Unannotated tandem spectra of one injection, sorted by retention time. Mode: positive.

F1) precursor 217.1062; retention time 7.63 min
1) 155.070 ... 100
2) 69.070 ... 95
3) 217.105 ... 90
4) 173.080 ... 85
5) 111.117 ... 60
6) 111.044 ... 51
7) 129.070 ... 23
8) 83.050 ... 22
9) 89.060 ... 20
10) 101.060 ... 12
11) 55.055 ... 10
12) 83.086 ... 9
13) 73.065 ... 6
14) 199.097 ... 5

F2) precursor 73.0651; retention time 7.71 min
1) 56.050 ... 100
2) 73.065 ... 95
3) 55.055 ... 12
4) 51.491 ... 11
5) 70.804 ... 10

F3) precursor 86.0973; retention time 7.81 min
1) 86.097 ... 100
2) 69.034 ... 33
3) 58.066 ... 25
4) 59.050 ... 24
5) 82.091 ... 19
6) 66.027 ... 18

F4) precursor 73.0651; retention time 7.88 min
1) 56.050 ... 100
2) 73.065 ... 57
3) 64.317 ... 9

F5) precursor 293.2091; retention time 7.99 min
1) 157.049 ... 100
2) 115.039 ... 16
3) 129.018 ... 16
4) 262.085 ... 11
5) 133.049 ... 7
6) 101.060 ... 4
7) 105.018 ... 3
8) 95.086 ... 2

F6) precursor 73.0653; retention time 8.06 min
1) 56.050 ... 100
2) 73.065 ... 64
3) 55.055 ... 7
4) 60.322 ... 5
5) 63.934 ... 4
6) 66.934 ... 4

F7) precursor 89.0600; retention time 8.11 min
1) 72.045 ... 100
2) 61.029 ... 22
3) 72.081 ... 21
4) 89.060 ... 7

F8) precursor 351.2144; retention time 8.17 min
1) 351.214 ... 100
2) 153.091 ... 9
3) 99.045 ... 8
4) 86.097 ... 8
5) 90.022 ... 6
6) 86.916 ... 5

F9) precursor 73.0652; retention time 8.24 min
1) 56.050 ... 100
2) 73.065 ... 60
3) 55.055 ... 8
4) 60.442 ... 6

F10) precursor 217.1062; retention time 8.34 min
1) 217.105 ... 100
2) 155.070 ... 92
3) 173.080 ... 81
4) 111.044 ... 43
5) 69.070 ... 37
6) 111.117 ... 26
7) 83.049 ... 14
8) 129.069 ... 12
9) 89.060 ... 10
10) 83.086 ... 9
11) 129.054 ... 8
12) 101.060 ... 5
13) 163.147 ... 5
14) 55.055 ... 4

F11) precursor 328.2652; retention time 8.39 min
1) 98.984 ... 100
2) 75.027 ... 88
3) 93.037 ... 26
4) 304.229 ... 16
5) 117.073 ... 15
6) 286.219 ... 12
7) 177.092 ... 3
8) 293.174 ... 3
9) 81.070 ... 3
10) 95.086 ... 3
11) 249.081 ... 2
12) 107.085 ... 2
13) 187.114 ... 2
14) 113.931 ... 2

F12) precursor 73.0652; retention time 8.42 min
1) 56.050 ... 100
2) 73.065 ... 73
3) 60.263 ... 5
4) 50.639 ... 5
5) 51.779 ... 5

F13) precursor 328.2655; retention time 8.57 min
1) 75.027 ... 100
2) 98.984 ... 64
3) 93.037 ... 34
4) 304.229 ... 18
5) 117.073 ... 17
6) 286.219 ... 11
7) 311.091 ... 2

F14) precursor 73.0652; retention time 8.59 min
1) 56.050 ... 100
2) 73.065 ... 48
3) 68.262 ... 5
4) 55.055 ... 5
5) 60.544 ... 5
6) 53.417 ... 4
7) 52.254 ... 4
8) 51.722 ... 4

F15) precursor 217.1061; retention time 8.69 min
1) 217.105 ... 100
2) 173.080 ... 82
3) 155.070 ... 76
4) 69.070 ... 41
5) 111.044 ... 38
6) 111.117 ... 23
7) 83.050 ... 12
8) 101.060 ... 11
9) 129.070 ... 11
10) 89.060 ... 6
11) 199.096 ... 5
12) 129.055 ... 4
13) 177.007 ... 3
14) 205.976 ... 3

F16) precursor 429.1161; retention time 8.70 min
1) 383.111 ... 100
2) 311.293 ... 42
3) 384.112 ... 16
4) 149.022 ... 6
5) 340.238 ... 6
6) 270.833 ... 5
7) 193.056 ... 5
8) 72.916 ... 5
9) 71.091 ... 4
10) 96.979 ... 4
11) 80.045 ... 4
12) 73.999 ... 4

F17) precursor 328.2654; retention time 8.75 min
1) 75.027 ... 100
2) 98.984 ... 35
3) 93.037 ... 31
4) 117.073 ... 21
5) 304.229 ... 16
6) 286.219 ... 11

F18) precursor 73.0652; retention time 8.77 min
1) 56.050 ... 100
2) 73.065 ... 60
3) 57.245 ... 9
4) 54.201 ... 8
5) 53.986 ... 7
6) 52.762 ... 7

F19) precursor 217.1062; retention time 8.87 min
1) 217.105 ... 100
2) 155.070 ... 79
3) 173.080 ... 72
4) 69.070 ... 45
5) 111.044 ... 41
6) 111.117 ... 26
7) 89.060 ... 14
8) 83.050 ... 12
9) 101.060 ... 10
10) 129.070 ... 10
11) 199.096 ... 9
12) 55.055 ... 5
13) 129.055 ... 4
14) 131.001 ... 4

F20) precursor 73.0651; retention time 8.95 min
1) 56.050 ... 100
2) 73.065 ... 57
3) 56.982 ... 6
4) 55.055 ... 6
5) 64.271 ... 5
6) 52.604 ... 5
7) 54.455 ... 5

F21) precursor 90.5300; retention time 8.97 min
1) 72.081 ... 100
2) 56.965 ... 17
3) 72.045 ... 12

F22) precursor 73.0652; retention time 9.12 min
1) 56.050 ... 100
2) 73.065 ... 98
3) 64.155 ... 17
4) 64.152 ... 15
5) 50.636 ... 12
6) 65.757 ... 11
7) 52.674 ... 9

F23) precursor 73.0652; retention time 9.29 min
1) 73.065 ... 100
2) 56.050 ... 99
3) 60.263 ... 10
4) 56.324 ... 10
5) 59.077 ... 10
6) 63.090 ... 9

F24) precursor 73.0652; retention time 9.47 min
1) 56.050 ... 100
2) 73.065 ... 66
3) 58.906 ... 16
4) 58.518 ... 14

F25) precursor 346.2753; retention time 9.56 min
1) 75.027 ... 100
2) 304.229 ... 54
3) 286.219 ... 52
4) 93.037 ... 24
5) 117.073 ... 22
6) 305.231 ... 9
7) 287.221 ... 8
8) 230.211 ... 5
9) 242.229 ... 4
10) 76.026 ... 3
11) 260.240 ... 2

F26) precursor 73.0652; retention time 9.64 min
1) 56.050 ... 100
2) 73.065 ... 64
3) 70.038 ... 10
4) 70.986 ... 10

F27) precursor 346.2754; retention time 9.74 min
1) 75.027 ... 100
2) 304.229 ... 59
3) 286.219 ... 46
4) 93.037 ... 31
5) 117.073 ... 24
6) 305.232 ... 8
7) 287.221 ... 6
8) 242.229 ... 5
9) 230.211 ... 4
10) 76.026 ... 2
11) 260.241 ... 2

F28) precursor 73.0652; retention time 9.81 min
1) 56.050 ... 100
2) 73.065 ... 70
3) 62.599 ... 9
4) 64.192 ... 8
5) 55.500 ... 7

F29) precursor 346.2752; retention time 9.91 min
1) 75.026 ... 100
2) 286.219 ... 52
3) 304.229 ... 46
4) 93.037 ... 22
5) 117.073 ... 20
6) 305.232 ... 8
7) 287.221 ... 8
8) 242.229 ... 5
9) 230.210 ... 4
10) 76.026 ... 3
11) 260.239 ... 2

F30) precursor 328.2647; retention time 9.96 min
1) 75.027 ... 100
2) 93.037 ... 27
3) 117.073 ... 20
4) 304.229 ... 15
5) 286.218 ... 12
6) 98.984 ... 7
7) 76.026 ... 3
8) 305.233 ... 3
9) 242.230 ... 2
10) 287.224 ... 2

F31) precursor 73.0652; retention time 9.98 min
1) 56.050 ... 100
2) 73.065 ... 81
3) 51.123 ... 14
4) 59.919 ... 13
5) 53.208 ... 12

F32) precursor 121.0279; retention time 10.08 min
1) 121.028 ... 100
2) 93.070 ... 21
3) 79.055 ... 14
4) 59.050 ... 9

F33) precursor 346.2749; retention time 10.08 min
1) 75.026 ... 100
2) 304.229 ... 66
3) 286.218 ... 40
4) 93.037 ... 34
5) 117.073 ... 23
6) 305.231 ... 9
7) 287.221 ... 6
8) 242.229 ... 5
9) 230.211 ... 5
10) 260.239 ... 3
11) 76.026 ... 3

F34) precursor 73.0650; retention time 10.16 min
1) 73.065 ... 100
2) 56.050 ... 86
3) 56.645 ... 12
4) 56.216 ... 12
5) 58.384 ... 11
6) 53.093 ... 11

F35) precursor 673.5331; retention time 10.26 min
1) 75.026 ... 100
2) 117.073 ... 44
3) 93.037 ... 29
4) 304.229 ... 25
5) 286.220 ... 14
6) 328.263 ... 12
7) 360.240 ... 2

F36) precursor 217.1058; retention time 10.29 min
1) 217.105 ... 100
2) 155.070 ... 52
3) 173.080 ... 47
4) 111.044 ... 23
5) 69.071 ... 16
6) 83.049 ... 11
7) 111.117 ... 10
8) 199.097 ... 4
9) 89.060 ... 4
10) 101.060 ... 4
11) 129.070 ... 3
12) 129.055 ... 3
13) 72.917 ... 2
14) 160.808 ... 2

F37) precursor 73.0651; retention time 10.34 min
1) 73.065 ... 100
2) 56.050 ... 82
3) 62.692 ... 21
4) 50.635 ... 17
5) 65.228 ... 15
6) 51.491 ... 15
7) 50.638 ... 15
8) 51.493 ... 13

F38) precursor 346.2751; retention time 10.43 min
1) 75.026 ... 100
2) 304.229 ... 54
3) 286.218 ... 46
4) 285.241 ... 30
5) 93.037 ... 26
6) 346.275 ... 23
7) 117.073 ... 23
8) 328.264 ... 21
9) 303.252 ... 10
10) 305.231 ... 8
11) 287.221 ... 7
12) 230.211 ... 6
13) 329.267 ... 5
14) 325.234 ... 4

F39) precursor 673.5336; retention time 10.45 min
1) 75.026 ... 100
2) 117.073 ... 43
3) 93.037 ... 29
4) 304.229 ... 22
5) 286.218 ... 15
6) 328.265 ... 11
7) 360.238 ... 4

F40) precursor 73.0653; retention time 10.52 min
1) 73.065 ... 100
2) 56.050 ... 59
3) 53.285 ... 11

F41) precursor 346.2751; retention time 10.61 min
1) 75.026 ... 100
2) 304.229 ... 54
3) 286.219 ... 46
4) 93.037 ... 27
5) 117.073 ... 20
6) 305.231 ... 8
7) 287.221 ... 6
8) 230.211 ... 5
9) 242.229 ... 4
10) 76.026 ... 3
11) 260.240 ... 2

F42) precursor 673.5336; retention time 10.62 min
1) 75.027 ... 100
2) 117.073 ... 37
3) 93.037 ... 25
4) 304.229 ... 22
5) 286.218 ... 15
6) 328.265 ... 10
7) 360.237 ... 3

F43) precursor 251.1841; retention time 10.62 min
1) 149.023 ... 100
2) 59.050 ... 51
3) 101.059 ... 16
4) 98.984 ... 13
5) 202.244 ... 10
6) 222.808 ... 9
7) 213.775 ... 8
8) 123.957 ... 7

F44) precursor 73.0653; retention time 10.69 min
1) 73.065 ... 100
2) 56.050 ... 85
3) 66.529 ... 20
4) 62.449 ... 18

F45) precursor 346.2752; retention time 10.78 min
1) 75.027 ... 100
2) 304.229 ... 49
3) 286.219 ... 49
4) 93.037 ... 25
5) 117.073 ... 20
6) 305.231 ... 7
7) 287.221 ... 6
8) 242.229 ... 5
9) 230.211 ... 4
10) 76.026 ... 3
11) 260.240 ... 3

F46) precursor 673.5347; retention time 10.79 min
1) 75.027 ... 100
2) 117.073 ... 37
3) 93.037 ... 28
4) 304.229 ... 24
5) 286.218 ... 12
6) 328.266 ... 6
7) 360.236 ... 2
8) 76.026 ... 2

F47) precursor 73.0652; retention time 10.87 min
1) 73.065 ... 100
2) 56.050 ... 42
3) 62.103 ... 25
4) 55.562 ... 21
5) 65.130 ... 19
6) 52.212 ... 19
7) 55.886 ... 18

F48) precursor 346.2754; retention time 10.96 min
1) 75.027 ... 100
2) 304.229 ... 52
3) 286.219 ... 47
4) 93.037 ... 27
5) 117.073 ... 19
6) 305.232 ... 7
7) 287.221 ... 7
8) 230.211 ... 4
9) 242.229 ... 4
10) 76.026 ... 3
11) 260.241 ... 2

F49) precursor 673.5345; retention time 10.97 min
1) 75.027 ... 100
2) 117.073 ... 41
3) 93.037 ... 29
4) 304.229 ... 22
5) 286.219 ... 14
6) 267.121 ... 14
7) 323.184 ... 13
8) 328.264 ... 11
9) 415.176 ... 5
10) 305.232 ... 3
11) 471.239 ... 3

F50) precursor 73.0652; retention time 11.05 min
1) 56.050 ... 100
2) 73.065 ... 56
3) 54.070 ... 19
4) 59.403 ... 18
5) 53.314 ... 17
6) 64.226 ... 17
7) 50.567 ... 16

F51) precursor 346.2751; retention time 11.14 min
1) 75.027 ... 100
2) 304.229 ... 54
3) 286.219 ... 46
4) 93.037 ... 27
5) 117.073 ... 22
6) 305.232 ... 9
7) 287.221 ... 6
8) 242.229 ... 5
9) 230.211 ... 4
10) 76.026 ... 3
11) 260.239 ... 2

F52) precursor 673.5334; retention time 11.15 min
1) 75.027 ... 100
2) 117.073 ... 42
3) 304.229 ... 20
4) 93.037 ... 20
5) 286.219 ... 14
6) 328.266 ... 13
7) 360.237 ... 3
8) 643.556 ... 2
9) 319.980 ... 2
10) 113.931 ... 2
11) 252.045 ... 2
12) 267.119 ... 2

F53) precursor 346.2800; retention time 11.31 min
1) 75.027 ... 100
2) 304.229 ... 81
3) 286.219 ... 58
4) 117.073 ... 31
5) 93.037 ... 30
6) 305.231 ... 10
7) 287.221 ... 8
8) 230.211 ... 7
9) 76.026 ... 3
10) 242.230 ... 3
11) 260.240 ... 2

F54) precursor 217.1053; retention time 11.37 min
1) 217.105 ... 100
2) 173.080 ... 49
3) 155.070 ... 40
4) 111.044 ... 28
5) 69.070 ... 11

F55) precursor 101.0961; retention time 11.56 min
1) 59.061 ... 100
2) 90.022 ... 14
3) 72.918 ... 13
4) 55.055 ... 12

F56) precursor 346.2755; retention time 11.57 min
1) 75.026 ... 100
2) 304.229 ... 62
3) 286.219 ... 39
4) 93.037 ... 32
5) 117.073 ... 23
6) 305.231 ... 10
7) 287.221 ... 7
8) 230.211 ... 4
9) 242.230 ... 4
10) 76.026 ... 3
11) 260.239 ... 2

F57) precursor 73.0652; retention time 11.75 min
1) 73.065 ... 100
2) 56.050 ... 79
3) 67.246 ... 43
4) 66.357 ... 40
5) 60.262 ... 36
6) 70.003 ... 34
7) 60.234 ... 32

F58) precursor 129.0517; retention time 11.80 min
1) 84.081 ... 100
2) 89.060 ... 90
3) 64.184 ... 50
4) 59.740 ... 36
5) 55.871 ... 34

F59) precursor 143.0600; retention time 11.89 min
1) 143.063 ... 100
2) 69.045 ... 43
3) 75.027 ... 23
4) 93.037 ... 6
5) 63.937 ... 3

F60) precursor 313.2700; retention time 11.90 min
1) 91.055 ... 100
2) 149.023 ... 41
3) 313.273 ... 12
4) 92.058 ... 5
5) 95.086 ... 4
6) 83.086 ... 2
7) 113.931 ... 2
8) 150.914 ... 2
9) 259.034 ... 2
10) 202.239 ... 2
11) 150.026 ... 2

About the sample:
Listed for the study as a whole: Bacteria, Fungi
MS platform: Q Exactive Plus
Study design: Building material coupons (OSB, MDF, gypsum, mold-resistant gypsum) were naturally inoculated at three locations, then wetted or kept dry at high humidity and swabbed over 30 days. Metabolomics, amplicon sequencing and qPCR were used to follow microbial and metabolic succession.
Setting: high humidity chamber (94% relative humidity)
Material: building material coupon swab
Title: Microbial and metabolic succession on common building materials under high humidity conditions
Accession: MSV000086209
